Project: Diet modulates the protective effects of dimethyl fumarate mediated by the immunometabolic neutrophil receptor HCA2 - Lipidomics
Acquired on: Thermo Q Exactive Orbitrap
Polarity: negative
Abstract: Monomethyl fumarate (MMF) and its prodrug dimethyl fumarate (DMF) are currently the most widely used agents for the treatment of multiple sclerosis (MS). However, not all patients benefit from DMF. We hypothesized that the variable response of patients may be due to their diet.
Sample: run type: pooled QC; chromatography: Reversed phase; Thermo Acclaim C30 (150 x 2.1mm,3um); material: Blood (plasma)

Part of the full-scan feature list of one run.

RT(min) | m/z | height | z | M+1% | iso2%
16.79 | 903.720 | 2.5e5 | 1 | 57 | -
16.79 | 1539.566 | 2.4e5 | 1 | 59 | 29
16.79 | 1012.657 | 2.4e5 | 1 | 54 | -
16.79 | 1257.586 | 2.0e5 | 1 | 65 | 48
16.79 | 1216.616 | 1.5e5 | 1 | 55 | -
16.79 | 2762.002 | 1.4e5 | - | - | -
16.79 | 686.426 | 1.2e5 | - | - | -
16.79 | 1107.681 | 1.2e5 | 1 | 63 | -
16.79 | 2287.263 | 1.1e5 | - | - | -
16.79 | 1393.562 | 1.1e5 | 1 | 83 | 67
16.79 | 1125.623 | 1.1e5 | - | - | -
16.79 | 1057.634 | 1.0e5 | 1 | 52 | -
16.79 | 2006.289 | 1.0e5 | - | - | -
16.79 | 1175.668 | 9.6e4 | 1 | 71 | -
16.79 | 972.709 | 9.6e4 | - | - | -
16.79 | 1964.322 | 9.4e4 | - | - | -
16.79 | 2096.308 | 9.0e4 | 1 | 126 | -
16.79 | 1621.565 | 8.7e4 | - | - | -
16.79 | 1420.579 | 8.6e4 | - | - | -
16.79 | 1938.304 | 7.9e4 | - | - | -
16.79 | 1732.341 | 7.7e4 | - | - | -
16.79 | 833.613 | 7.5e4 | - | - | -
16.79 | 1529.534 | 6.9e4 | - | - | -
16.79 | 1163.577 | 6.9e4 | - | - | -
16.79 | 2168.282 | 6.5e4 | - | - | -
16.79 | 1011.639 | 6.2e4 | - | - | -
16.79 | 1329.580 | 6.1e4 | - | - | -
16.79 | 2354.243 | 5.9e4 | - | - | -
16.79 | 1311.639 | 5.9e4 | - | - | -
16.79 | 1488.565 | 4.7e4 | 1 | 99 | -
16.83 | 1403.589 | 5.0e5 | 1 | 71 | 25
16.83 | 682.636 | 3.7e5 | 1 | 48 | -
16.83 | 1471.578 | 3.7e5 | 1 | 65 | 31
16.83 | 1189.765 | 2.3e5 | 1 | 60 | 26
16.83 | 1417.607 | 2.0e5 | 1 | 49 | -
16.83 | 708.652 | 1.6e5 | 1 | 49 | -
16.83 | 728.641 | 1.5e5 | - | - | -
16.83 | 1485.594 | 1.4e5 | 1 | 77 | -
16.83 | 1284.601 | 1.3e5 | 1 | 69 | -
16.83 | 1553.583 | 1.0e5 | 1 | 77 | -
16.83 | 754.656 | 8.8e4 | 1 | 59 | -
16.83 | 2140.257 | 8.4e4 | - | - | -
16.83 | 1352.593 | 8.2e4 | 1 | 91 | -
16.83 | 1461.548 | 7.9e4 | - | - | -
16.83 | 956.658 | 7.1e4 | - | - | -
16.83 | 1379.625 | 5.6e4 | - | - | -
16.83 | 1339.590 | 5.4e4 | - | - | -
16.87 | 1607.554 | 1.3e5 | 1 | 92 | 36
16.87 | 771.640 | 1.2e5 | - | - | -
16.87 | 1008.739 | 9.7e4 | - | - | -
16.87 | 1326.577 | 9.5e4 | 1 | 93 | -
16.87 | 509.494 | 5.6e4 | - | - | -
16.87 | 843.635 | 4.4e4 | - | - | -
16.90 | 900.716 | 8.7e5 | 1 | 52 | 18
16.90 | 992.665 | 8.4e5 | 1 | 60 | 19
16.90 | 1104.867 | 4.4e5 | 1 | 81 | 28
16.90 | 870.704 | 3.7e5 | 1 | 48 | -
16.90 | 1671.382 | 2.2e5 | 1 | 114 | -
16.90 | 938.630 | 1.8e5 | - | - | -
16.90 | 1807.355 | 1.7e5 | - | - | -
16.90 | 1943.328 | 1.4e5 | - | - | -
16.90 | 972.590 | 1.4e5 | 1 | 34 | 76
16.90 | 914.647 | 1.3e5 | 1 | 41 | 35
16.90 | 852.612 | 1.3e5 | 1 | 58 | -
16.90 | 940.621 | 1.3e5 | - | - | -
16.90 | 878.671 | 1.0e5 | - | - | -
16.90 | 1877.345 | 8.7e4 | - | - | -
16.90 | 2079.297 | 8.3e4 | - | - | -
16.90 | 1736.364 | 7.5e4 | - | - | -
16.90 | 1114.573 | 7.5e4 | - | - | -
16.94 | 784.624 | 6.7e5 | 1 | 51 | 14
16.94 | 1060.651 | 2.2e5 | 1 | 62 | 19
16.94 | 910.610 | 1.6e5 | 1 | 46 | -
16.94 | 1171.783 | 1.5e5 | 1 | 59 | 31
16.94 | 1128.640 | 1.5e5 | 1 | 53 | -
16.94 | 888.716 | 1.2e5 | 1 | 61 | -
16.94 | 978.596 | 1.2e5 | 1 | 43 | -
16.94 | 970.670 | 1.1e5 | - | - | -
16.94 | 933.713 | 8.9e4 | - | - | -
16.94 | 1196.631 | 7.7e4 | 1 | 64 | -
16.94 | 920.602 | 6.4e4 | - | - | -
16.94 | 955.606 | 4.8e4 | - | - | -
16.94 | 1743.534 | 3.8e4 | - | - | -
16.97 | 646.616 | 6.6e5 | 1 | 42 | -
16.97 | 682.593 | 2.6e5 | - | - | -
16.97 | 709.612 | 2.5e5 | - | - | -
16.97 | 1006.677 | 1.7e5 | 1 | 54 | -
16.97 | 736.649 | 6.1e4 | - | - | -
16.97 | 1675.543 | 5.6e4 | - | - | -
16.97 | 1074.666 | 5.5e4 | 1 | 76 | -
16.97 | 762.623 | 4.4e4 | - | - | -
17.00 | 938.690 | 5.4e5 | 1 | 58 | 20
17.00 | 711.628 | 4.5e5 | - | - | -
17.00 | 684.611 | 3.6e5 | - | - | -
17.00 | 686.607 | 1.4e5 | - | - | -
17.00 | 730.580 | 7.4e4 | - | - | -
17.00 | 1142.654 | 6.0e4 | - | - | -
17.00 | 1058.759 | 5.5e4 | 1 | 58 | -
17.00 | 1210.645 | 3.9e4 | 1 | 50 | -
17.00 | 828.696 | 3.8e4 | - | - | -
17.05 | 976.740 | 9.7e4 | 1 | 67 | -
17.08 | 780.595 | 1.7e5 | 1 | 52 | 38
17.08 | 998.763 | 1.3e5 | 1 | 67 | 25
17.08 | 1147.784 | 1.1e5 | 1 | 67 | -
17.08 | 738.665 | 8.9e4 | 1 | 49 | -
17.08 | 1066.750 | 4.7e4 | 1 | 56 | -
17.11 | 692.659 | 6.8e4 | 1 | 52 | -
17.14 | 622.617 | 8.6e5 | 1 | 44 | 11
17.14 | 685.613 | 4.5e5 | 1 | 44 | 14
17.14 | 658.594 | 4.2e5 | 1 | 41 | 30
17.14 | 1002.755 | 6.2e4 | 1 | 75 | -
17.14 | 784.522 | 4.7e4 | - | - | -
17.14 | 878.630 | 4.3e4 | 1 | 49 | -
17.14 | 750.529 | 3.9e4 | - | - | -
17.14 | 786.520 | 3.9e4 | - | - | -
17.14 | 922.694 | 3.8e4 | 1 | 56 | -
17.18 | 706.639 | 2.8e5 | 1 | 47 | -
17.18 | 810.642 | 1.9e5 | 1 | 57 | -
17.18 | 660.633 | 1.5e5 | 1 | 45 | -
17.18 | 696.610 | 8.8e4 | - | - | -
17.18 | 723.629 | 8.2e4 | - | - | -
17.18 | 834.643 | 5.8e4 | 1 | 66 | -
17.18 | 882.708 | 4.7e4 | - | - | -
17.21 | 844.646 | 7.3e4 | 1 | 40 | -
17.21 | 772.626 | 5.4e4 | 1 | 49 | -
17.25 | 857.681 | 8.3e4 | - | - | -
17.25 | 952.742 | 6.7e4 | 1 | 59 | -
17.25 | 802.690 | 3.9e4 | - | - | -
17.28 | 914.689 | 6.9e5 | 1 | 59 | 16
17.28 | 870.706 | 2.1e5 | 1 | 54 | -
17.28 | 982.676 | 1.5e5 | 1 | 59 | -
17.28 | 863.715 | 8.7e4 | - | - | -
17.28 | 1050.664 | 8.1e4 | 1 | 70 | -
17.28 | 930.700 | 7.1e4 | - | - | -
17.28 | 1118.652 | 6.7e4 | 1 | 56 | -
17.28 | 825.703 | 5.4e4 | - | - | -
17.28 | 1186.638 | 5.2e4 | 1 | 63 | -
17.28 | 1254.624 | 4.6e4 | - | - | -
17.28 | 744.609 | 4.3e4 | - | - | -
17.28 | 746.565 | 4.3e4 | - | - | -
17.28 | 1134.663 | 3.7e4 | - | - | -
17.31 | 729.638 | 9.3e5 | 1 | 40 | 12
17.31 | 984.745 | 6.3e5 | 1 | 73 | -
17.31 | 780.635 | 2.3e5 | 1 | 42 | 11
17.31 | 858.709 | 1.6e5 | - | - | -
17.31 | 555.479 | 1.4e5 | 1 | 43 | -
17.31 | 828.545 | 1.3e5 | 1 | 40 | 93
17.31 | 1052.731 | 1.3e5 | 1 | 71 | -
17.31 | 756.593 | 1.1e5 | 1 | 47 | -
17.31 | 960.830 | 8.7e4 | 1 | 73 | 49
17.31 | 1120.719 | 7.7e4 | 1 | 69 | -
17.31 | 974.762 | 5.7e4 | 1 | 57 | -
17.31 | 794.555 | 5.6e4 | - | - | -
17.31 | 1188.702 | 5.2e4 | 1 | 77 | -
17.31 | 1256.690 | 5.0e4 | 1 | 66 | -
17.31 | 808.625 | 4.8e4 | - | - | -
17.31 | 789.674 | 4.7e4 | - | - | -
17.31 | 1324.683 | 4.1e4 | 1 | 66 | -
17.31 | 926.693 | 4.1e4 | - | - | -
17.31 | 1458.586 | 3.8e4 | - | - | -
17.31 | 1390.599 | 3.7e4 | - | - | -
17.34 | 677.553 | 4.2e5 | 1 | 45 | 12
17.34 | 756.674 | 1.9e5 | 1 | 46 | -
17.34 | 826.626 | 8.6e4 | 1 | 71 | -
17.34 | 726.662 | 7.8e4 | 1 | 54 | -
17.34 | 978.757 | 6.5e4 | 1 | 58 | -
17.34 | 1165.770 | 6.3e4 | 1 | 92 | 29
17.34 | 1078.747 | 5.9e4 | 1 | 71 | -
17.34 | 812.700 | 5.8e4 | - | - | -
17.34 | 822.641 | 5.0e4 | - | - | -
17.34 | 894.661 | 4.4e4 | 1 | 42 | -
17.34 | 848.623 | 4.3e4 | - | - | -
17.34 | 1322.610 | 3.8e4 | 1 | 60 | -
17.34 | 1054.786 | 3.8e4 | - | - | -
17.37 | 1010.762 | 3.3e5 | 1 | 64 | -
17.37 | 724.649 | 1.8e5 | 1 | 52 | -
17.37 | 794.597 | 1.7e5 | 1 | 48 | -
17.37 | 796.521 | 1.4e5 | 1 | 51 | 110
17.37 | 762.528 | 1.2e5 | 1 | 49 | -
17.37 | 748.610 | 9.5e4 | 1 | 56 | -
17.37 | 928.800 | 8.8e4 | 1 | 71 | -
17.37 | 762.560 | 7.7e4 | 1 | 68 | 80
17.37 | 800.516 | 5.6e4 | - | - | -
17.37 | 1084.775 | 5.1e4 | 1 | 55 | -
17.37 | 714.543 | 4.7e4 | - | - | -
17.37 | 1146.737 | 4.3e4 | 1 | 55 | -
17.39 | 664.628 | 1.0e5 | 1 | 36 | -
17.39 | 779.539 | 9.3e4 | 1 | 61 | -
17.39 | 710.634 | 6.1e4 | - | - | -
17.39 | 769.509 | 5.3e4 | - | - | -
17.39 | 1072.759 | 4.7e4 | 1 | 77 | -
17.39 | 716.541 | 4.1e4 | 1 | 69 | -
17.39 | 858.642 | 4.1e4 | - | - | -
17.45 | 941.699 | 3.2e5 | 1 | 61 | 21
17.45 | 1009.687 | 1.9e5 | 1 | 58 | 18
17.45 | 813.689 | 1.3e5 | 1 | 48 | 21
17.45 | 710.670 | 6.3e4 | - | - | -
17.45 | 1028.776 | 5.6e4 | 1 | 57 | -
17.45 | 1033.752 | 3.8e4 | - | - | -
17.48 | 836.657 | 5.9e4 | 1 | 48 | -
17.48 | 902.692 | 3.9e4 | - | - | -
17.50 | 870.710 | 5.0e5 | 1 | 58 | 16
17.50 | 824.704 | 1.7e5 | 1 | 55 | 16
17.50 | 887.695 | 6.2e4 | - | - | -
17.50 | 1037.782 | 4.8e4 | - | - | -
17.54 | 784.627 | 1.7e5 | 1 | 50 | -
17.54 | 1149.804 | 9.3e4 | - | - | -
17.54 | 852.616 | 4.2e4 | - | - | -
17.58 | 1028.736 | 2.0e5 | 1 | 70 | 22
17.58 | 316.949 | 1.6e5 | - | - | -
17.58 | 812.659 | 1.2e5 | 1 | 41 | -
17.58 | 1191.787 | 9.8e4 | 1 | 79 | 26
17.58 | 1096.723 | 9.7e4 | 1 | 59 | 22
17.58 | 1164.711 | 7.9e4 | 1 | 71 | -
17.58 | 362.169 | 7.5e4 | - | - | -
17.58 | 949.874 | 6.3e4 | - | - | -
17.58 | 766.699 | 5.7e4 | - | - | -
17.58 | 1300.683 | 5.1e4 | 1 | 78 | -
17.58 | 1368.672 | 4.2e4 | - | - | -
17.63 | 986.764 | 5.3e5 | 1 | 65 | -
17.63 | 1123.788 | 1.5e5 | 1 | 74 | 33
17.63 | 678.646 | 1.4e5 | 1 | 48 | -
17.63 | 1054.748 | 1.1e5 | 1 | 68 | -
17.63 | 378.155 | 1.0e5 | 1 | 32 | -
17.63 | 900.712 | 9.5e4 | 1 | 54 | -
17.63 | 1232.697 | 6.9e4 | 1 | 63 | -
17.63 | 1060.778 | 5.7e4 | 1 | 71 | -
17.63 | 1190.723 | 5.6e4 | 1 | 43 | -
17.63 | 1122.734 | 5.4e4 | - | - | -
17.63 | 784.833 | 4.9e4 | - | - | -
17.63 | 1009.754 | 4.4e4 | - | - | -
17.63 | 1258.710 | 3.7e4 | - | - | -
17.63 | 650.872 | 3.7e4 | - | - | -
17.66 | 1048.766 | 9.3e4 | 1 | 61 | -
17.71 | 834.645 | 1.0e5 | 1 | 56 | -
17.71 | 626.364 | 5.2e4 | - | - | -
17.75 | 982.800 | 1.5e5 | - | - | -
17.75 | 652.630 | 1.3e5 | 1 | 45 | -
17.75 | 720.656 | 1.1e5 | 1 | 49 | -
17.75 | 854.632 | 7.7e4 | 1 | 45 | -
17.75 | 1150.807 | 6.8e4 | 1 | 52 | -
17.75 | 1009.805 | 4.5e4 | - | - | -
17.79 | 636.634 | 5.5e5 | 1 | 45 | 10
17.79 | 786.643 | 3.0e5 | 1 | 49 | 18
17.79 | 672.612 | 2.4e5 | 1 | 49 | 38
17.79 | 699.630 | 2.3e5 | 1 | 48 | -
17.79 | 674.650 | 4.4e4 | 1 | 58 | -
17.79 | 922.622 | 4.2e4 | 1 | 50 | -
17.83 | 936.749 | 6.2e4 | 1 | 70 | -
17.83 | 1008.816 | 4.3e4 | - | - | -
17.86 | 736.686 | 4.6e4 | 1 | 54 | -
17.88 | 1036.777 | 7.2e4 | - | - | -
17.88 | 743.655 | 5.3e4 | 1 | 55 | -
17.92 | 726.665 | 3.1e5 | 1 | 44 | 10
17.92 | 680.659 | 2.8e5 | 1 | 58 | 11
17.92 | 874.693 | 2.0e5 | 1 | 56 | 14
17.92 | 836.657 | 2.0e5 | 1 | 48 | 18
17.92 | 1064.815 | 9.8e4 | 1 | 30 | -
17.92 | 716.636 | 9.5e4 | 1 | 59 | 37
17.92 | 963.766 | 5.9e4 | - | - | -
17.92 | 1062.790 | 4.1e4 | - | - | -
17.92 | 1024.768 | 3.8e4 | 1 | 70 | -
17.97 | 793.555 | 3.5e5 | 1 | 52 | 16
17.97 | 738.664 | 3.4e5 | 1 | 57 | 19
17.97 | 812.534 | 3.4e5 | 1 | 45 | 29
17.97 | 762.625 | 3.3e5 | 1 | 54 | 10
17.97 | 810.537 | 2.9e5 | 1 | 45 | -
17.97 | 708.653 | 2.6e5 | 1 | 47 | 27
17.97 | 808.615 | 2.6e5 | 1 | 59 | -
17.97 | 783.526 | 2.5e5 | 1 | 54 | 31
17.97 | 776.544 | 2.1e5 | 1 | 40 | -
17.97 | 942.814 | 1.9e5 | 1 | 62 | 25
17.97 | 1336.248 | 1.6e5 | - | - | -
17.97 | 924.710 | 1.5e5 | 1 | 47 | 13
17.97 | 776.576 | 1.4e5 | 1 | 54 | 76
17.97 | 728.558 | 1.0e5 | 1 | 61 | 93
17.97 | 731.557 | 9.9e4 | 1 | 32 | -
17.97 | 771.664 | 7.0e4 | 1 | 74 | -
17.97 | 1074.773 | 5.7e4 | 1 | 58 | -
17.97 | 954.755 | 5.2e4 | - | - | -
17.97 | 898.831 | 5.0e4 | - | - | -
17.97 | 1132.804 | 5.0e4 | - | - | -
17.97 | 1146.820 | 4.3e4 | - | - | -
17.97 | 942.681 | 3.9e4 | - | - | -
18.01 | 1004.771 | 1.9e5 | 1 | 68 | 35
18.01 | 1073.763 | 4.8e4 | - | - | -
18.01 | 1072.756 | 4.2e4 | - | - | -
18.05 | 884.724 | 1.6e5 | 1 | 54 | 18
18.05 | 838.718 | 5.6e4 | 1 | 59 | -
18.05 | 758.610 | 5.1e4 | - | - | -
18.05 | 955.716 | 4.0e4 | 1 | 64 | -
18.08 | 887.727 | 1.5e5 | 1 | 51 | 18
18.08 | 812.659 | 9.5e4 | 1 | 59 | 16
18.08 | 1030.789 | 5.6e4 | 1 | 76 | -
18.11 | 890.691 | 1.4e5 | 1 | 55 | 20
18.11 | 859.670 | 8.0e4 | - | - | -
18.13 | 916.707 | 2.1e5 | 1 | 55 | 17
18.17 | 980.776 | 8.9e4 | 1 | 60 | 24
18.20 | 984.696 | 4.8e4 | 1 | 54 | -
18.24 | 1012.780 | 5.6e5 | 1 | 63 | -
18.24 | 1080.767 | 1.1e5 | 1 | 62 | -
18.24 | 1216.739 | 5.8e4 | 1 | 57 | -
18.24 | 1148.754 | 5.7e4 | 1 | 75 | -
18.24 | 1284.727 | 3.7e4 | 1 | 80 | -
18.28 | 1011.769 | 4.7e4 | - | - | -
18.31 | 686.626 | 6.3e5 | 1 | 45 | 35
18.31 | 713.645 | 5.8e5 | 1 | 42 | 10
18.31 | 1038.794 | 1.5e5 | 1 | 66 | -
18.31 | 666.644 | 9.8e4 | 1 | 39 | -
18.31 | 764.643 | 4.8e4 | 1 | 52 | -
18.31 | 812.555 | 4.6e4 | - | - | -
18.31 | 814.552 | 4.5e4 | - | - | -
18.31 | 810.633 | 4.4e4 | - | - | -
18.31 | 792.713 | 4.0e4 | - | - | -
18.31 | 778.561 | 3.9e4 | - | - | -
18.36 | 868.745 | 1.6e5 | 1 | 63 | -
18.36 | 886.740 | 4.6e4 | - | - | -
18.39 | 740.682 | 1.7e5 | 1 | 48 | 15
18.39 | 862.614 | 9.0e4 | 1 | 54 | -
18.39 | 879.604 | 4.2e4 | 1 | 62 | -
18.43 | 694.675 | 1.6e5 | 1 | 48 | -
18.43 | 986.800 | 8.1e4 | 1 | 29 | -
18.43 | 985.800 | 7.4e4 | - | - | -
18.43 | 730.653 | 6.2e4 | 1 | 62 | 32
18.43 | 757.672 | 3.6e4 | 1 | 55 | -
18.46 | 1151.820 | 1.3e5 | 1 | 69 | 25
18.46 | 1037.784 | 4.7e4 | - | - | -
18.46 | 724.686 | 4.6e4 | - | - | -
18.50 | 662.649 | 5.9e5 | 1 | 47 | 11
18.50 | 698.626 | 3.7e5 | 1 | 48 | 32
18.50 | 725.646 | 3.2e5 | 1 | 47 | 13
18.50 | 1056.766 | 2.4e5 | 1 | 64 | 27
18.50 | 1011.820 | 1.4e5 | 1 | 56 | 30
18.50 | 938.762 | 1.3e5 | 1 | 54 | -
18.50 | 1124.754 | 1.2e5 | 1 | 75 | 37
18.50 | 1192.741 | 9.5e4 | 1 | 70 | 45
18.50 | 1260.728 | 7.5e4 | 1 | 73 | 42
18.50 | 1328.716 | 6.6e4 | 1 | 64 | 39
18.50 | 1464.691 | 4.7e4 | 1 | 68 | 40
18.50 | 1396.702 | 4.5e4 | 1 | 89 | 51
18.50 | 1532.676 | 3.6e4 | 1 | 83 | -
18.54 | 1014.794 | 3.7e5 | 1 | 64 | -
18.54 | 977.904 | 1.3e5 | 1 | 67 | -
18.54 | 844.745 | 9.3e4 | - | - | -
18.54 | 1082.781 | 7.5e4 | 1 | 80 | -
18.54 | 994.894 | 6.3e4 | - | - | -
18.54 | 794.727 | 5.6e4 | - | - | -
18.54 | 870.759 | 5.4e4 | - | - | -
18.54 | 1150.765 | 4.1e4 | 1 | 49 | -
18.61 | 1010.839 | 1.8e5 | - | - | -
18.61 | 1079.808 | 4.4e4 | 1 | 64 | -
18.65 | 670.905 | 3.6e5 | 1 | 11 | 4
18.65 | 578.872 | 2.6e5 | - | - | -
18.65 | 316.949 | 1.9e5 | - | - | -
18.65 | 384.937 | 1.8e5 | - | - | -
18.65 | 714.847 | 1.7e5 | - | - | -
18.65 | 964.779 | 1.7e5 | 1 | 62 | 23
18.65 | 605.892 | 1.2e5 | 1 | 14 | -
18.65 | 378.155 | 1.2e5 | - | - | -
18.65 | 537.903 | 1.1e5 | - | - | -
18.65 | 660.876 | 9.2e4 | - | - | -
18.65 | 632.928 | 8.4e4 | - | - | -
18.65 | 564.939 | 7.9e4 | - | - | -
18.65 | 1078.831 | 7.2e4 | - | - | -
18.65 | 766.864 | 7.1e4 | 1 | 21 | -
18.65 | 700.915 | 6.1e4 | - | - | -
18.65 | 442.896 | 5.6e4 | - | - | -
18.65 | 679.570 | 5.2e4 | - | - | -
18.65 | 712.892 | 5.1e4 | - | - | -
18.65 | 762.855 | 5.0e4 | - | - | -
18.65 | 704.820 | 4.1e4 | - | - | -
18.65 | 1054.785 | 3.9e4 | - | - | -
18.65 | 1032.762 | 3.8e4 | 1 | 72 | -
18.65 | 646.944 | 3.7e4 | - | - | -
18.65 | 636.832 | 3.7e4 | - | - | -
18.68 | 724.876 | 5.5e5 | 1 | 13 | 6
18.68 | 792.864 | 3.8e5 | 1 | 14 | -
18.68 | 646.860 | 2.2e5 | 1 | 12 | 35
18.68 | 782.835 | 1.3e5 | 1 | 15 | -
18.68 | 991.796 | 1.1e5 | - | - | -
18.68 | 630.890 | 1.1e5 | - | - | -
18.68 | 698.876 | 9.8e4 | - | - | -
18.68 | 673.879 | 9.8e4 | - | - | -
18.68 | 728.863 | 8.6e4 | - | - | -
18.68 | 918.811 | 8.0e4 | - | - | -
18.68 | 716.845 | 6.9e4 | - | - | -
18.68 | 741.867 | 6.5e4 | 1 | 31 | -
18.68 | 820.895 | 5.9e4 | - | - | -
18.68 | 496.951 | 5.3e4 | - | - | -
18.68 | 809.855 | 4.8e4 | - | - | -
18.68 | 694.867 | 4.8e4 | - | - | -
18.68 | 469.915 | 4.7e4 | - | - | -
18.68 | 619.907 | 4.6e4 | - | - | -
18.68 | 768.903 | 4.6e4 | - | - | -
18.68 | 582.884 | 4.4e4 | - | - | -
18.68 | 604.874 | 4.2e4 | - | - | -
18.68 | 644.905 | 4.1e4 | - | - | -
18.68 | 551.919 | 4.0e4 | - | - | -
18.68 | 658.895 | 4.0e4 | - | - | -
18.73 | 806.880 | 2.2e5 | - | - | -
